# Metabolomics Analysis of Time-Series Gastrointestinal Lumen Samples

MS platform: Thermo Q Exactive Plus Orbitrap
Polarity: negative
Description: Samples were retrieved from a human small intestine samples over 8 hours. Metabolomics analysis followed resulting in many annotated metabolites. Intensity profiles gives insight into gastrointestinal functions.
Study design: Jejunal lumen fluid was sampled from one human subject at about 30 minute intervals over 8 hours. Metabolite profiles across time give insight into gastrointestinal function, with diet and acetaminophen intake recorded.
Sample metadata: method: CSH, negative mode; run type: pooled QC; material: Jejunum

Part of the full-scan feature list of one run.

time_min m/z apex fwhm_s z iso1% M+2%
1.13 221.1533 1.2e5 4 - - -
1.14 540.3287 8.2e5 3 1 27 -
1.14 155.9453 3.7e5 48 - - -
1.14 213.0887 1.3e5 4 - - -
1.14 201.9480 2.0e5 36 - - -
1.14 628.3595 1.3e5 3 - - -
1.14 426.2997 1.3e5 3 1 33 -
1.14 500.2762 1.2e5 2 - - -
1.15 232.9780 5.1e5 39 - - -
1.15 141.9808 1.4e5 7 - - -
1.15 723.3787 1.2e5 4 - - -
1.16 275.2006 2.5e5 4 - - -
1.16 235.9722 1.5e5 3 - - -
1.16 464.2763 9.4e5 3 1 22 -
1.16 381.2302 2.8e5 5 - - -
1.16 304.2101 1.4e5 2 - - -
1.17 564.3284 3.7e5 3 1 43 -
1.17 660.3473 2.5e5 3 1 40 -
1.17 504.3078 2.0e5 3 - - -
1.17 211.1326 1.7e5 4 - - -
1.17 429.2838 1.4e5 5 - - -
1.17 263.2004 1.2e5 2 - - -
1.18 405.2397 1.9e5 6 - - -
1.18 415.2239 1.5e5 3 - - -
1.19 297.2422 1.1e6 7 1 23 -
1.19 213.1845 5.3e5 4 1 17 -
1.19 124.9666 2.5e5 22 - - -
1.19 213.0887 1.3e5 9 - - -
1.19 173.9559 5.4e5 47 - - -
1.19 391.2240 4.7e5 4 1 12 -
1.19 368.2455 2.2e5 18 - - -
1.19 213.1357 1.1e5 2 - - -
1.20 314.9265 3.4e5 13 - - -
1.20 614.3291 1.6e5 4 - - -
1.21 473.2807 3.4e5 7 1 36 -
1.21 114.9346 2.1e5 13 - - -
1.21 396.9290 1.5e5 10 - - -
1.22 288.9076 3.5e5 18 - - -
1.23 212.1270 7.8e5 10 - - -
1.23 210.9303 7.4e5 48 - - -
1.23 233.9228 2.7e5 49 1 13 -
1.23 285.1849 2.2e5 4 - - -
1.23 116.9708 1.3e5 3 - - -
1.23 137.0258 3.9e5 4 - - -
1.23 364.8876 1.1e5 3 - - -
1.24 213.1355 1.1e5 5 - - -
1.25 212.9260 2.5e5 9 - - -
1.25 434.8596 1.1e5 11 - - -
1.25 321.2091 6.1e5 5 1 20 -
1.25 437.2655 4.3e5 5 1 26 -
1.25 212.0958 2.6e5 2 - - -
1.25 374.8930 1.9e5 13 - - -
1.25 287.9102 1.3e5 5 - - -
1.26 212.0196 1.1e6 4 1 11 -
1.26 367.2424 1.0e6 27 - - -
1.26 546.2792 4.2e5 3 1 20 -
1.26 425.2561 2.8e5 3 - - -
1.26 566.3442 2.1e5 3 - - -
1.26 713.3941 1.7e5 3 - - -
1.26 363.2197 1.5e5 5 - - -
1.27 251.2005 9.4e5 4 1 16 -
1.27 133.0125 5.9e5 59 - - -
1.27 351.2197 4.0e5 4 1 14 -
1.27 215.0032 3.3e5 38 - - -
1.27 240.8694 1.5e5 6 - - -
1.27 325.2160 1.5e5 3 - - -
1.27 202.9859 1.5e5 8 - - -
1.27 171.1375 1.4e5 6 - - -
1.27 628.2820 1.2e5 2 - - -
1.28 540.3286 2.1e5 3 - - -
1.28 299.2003 1.1e5 4 - - -
1.29 332.2691 1.6e5 3 - - -
1.29 636.3478 1.5e5 3 - - -
1.29 319.2264 1.1e5 5 - - -
1.29 268.9001 1.1e5 8 - - -
1.29 137.0258 4.2e5 6 - - -
1.29 471.3459 2.9e5 5 1 36 -
1.29 209.9330 1.7e5 12 - - -
1.29 469.2638 1.6e5 8 - - -
1.29 417.2395 1.4e5 3 - - -
1.29 521.3098 1.2e5 4 - - -
1.30 452.2764 1.9e5 3 - - -
1.30 212.0480 1.3e5 5 - - -
1.30 299.2578 1.2e5 4 - - -
1.31 262.0198 1.6e5 6 - - -
1.31 406.3077 1.2e5 4 - - -
1.32 126.9996 2.2e5 9 - - -
1.32 212.0515 2.0e5 19 - - -
1.32 286.9107 7.3e5 18 - - -
1.32 194.9045 1.2e5 4 - - -
1.33 116.9708 1.5e5 4 - - -
1.33 287.9102 1.3e5 3 - - -
1.34 414.8857 1.5e5 12 - - -
1.34 212.1001 1.3e5 6 - - -
1.35 599.3184 6.5e5 4 1 25 -
1.35 299.0048 1.7e5 11 - - -
1.35 430.3521 1.4e5 3 - - -
1.35 358.9445 1.2e5 7 - - -
1.37 604.3601 4.7e5 4 1 41 -
1.37 283.1095 1.6e5 4 - - -
